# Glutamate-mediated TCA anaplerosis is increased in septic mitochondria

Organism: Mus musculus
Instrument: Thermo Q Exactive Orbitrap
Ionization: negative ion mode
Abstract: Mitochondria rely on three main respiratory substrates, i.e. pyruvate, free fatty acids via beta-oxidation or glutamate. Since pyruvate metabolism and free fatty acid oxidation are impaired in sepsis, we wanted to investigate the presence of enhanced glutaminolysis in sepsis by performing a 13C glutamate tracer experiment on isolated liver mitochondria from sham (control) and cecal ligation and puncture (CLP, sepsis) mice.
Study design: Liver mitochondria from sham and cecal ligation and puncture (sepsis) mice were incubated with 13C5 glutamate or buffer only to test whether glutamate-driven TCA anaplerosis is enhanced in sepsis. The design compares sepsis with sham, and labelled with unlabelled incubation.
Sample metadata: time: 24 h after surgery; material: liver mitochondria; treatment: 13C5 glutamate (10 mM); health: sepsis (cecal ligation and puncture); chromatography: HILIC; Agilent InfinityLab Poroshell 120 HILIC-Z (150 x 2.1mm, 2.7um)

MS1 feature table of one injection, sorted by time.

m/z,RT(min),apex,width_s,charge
215.166,26.44,3.8e5,9,1
192.140,26.44,2.8e5,15,-
242.177,26.45,1.6e6,7,1
279.209,26.45,1.5e6,8,1
223.182,26.45,7.8e5,7,1
297.048,26.45,5.2e5,8,-
186.150,26.45,2.3e5,19,-
251.214,26.45,2.2e5,12,-
445.188,26.47,6.0e5,6,1
243.172,26.47,3.2e5,13,-
337.287,26.47,2.8e5,12,1
143.021,26.47,2.0e5,198,-
281.224,26.48,3.1e6,8,1
301.112,26.48,2.1e5,7,-
222.187,26.49,2.3e5,7,-
214.146,26.50,2.3e5,19,-
300.219,26.50,2.0e5,19,-
393.350,26.51,2.0e5,10,-
223.029,26.53,4.0e6,5,1
239.060,26.53,3.0e6,7,1
224.029,26.53,5.7e5,8,-
240.060,26.53,4.7e5,8,-
252.198,26.53,2.3e5,10,-
228.161,26.53,2.3e6,8,1
296.188,26.55,9.5e5,9,1
334.251,26.56,8.5e5,8,1
310.203,26.56,6.2e5,7,1
415.319,26.56,2.9e5,13,1
195.140,26.58,2.9e5,18,-
167.144,26.58,2.0e5,9,-
224.166,26.60,3.5e6,2,-
229.145,26.61,2.6e5,21,-
342.266,26.62,7.8e5,8,1
265.143,26.63,5.7e5,6,1
243.161,26.64,2.0e6,6,1
87.045,26.65,4.7e6,11,-
300.238,26.65,6.3e5,17,-
383.293,26.65,2.3e5,8,1
380.206,26.66,2.5e6,6,1
187.134,26.66,1.2e6,9,1
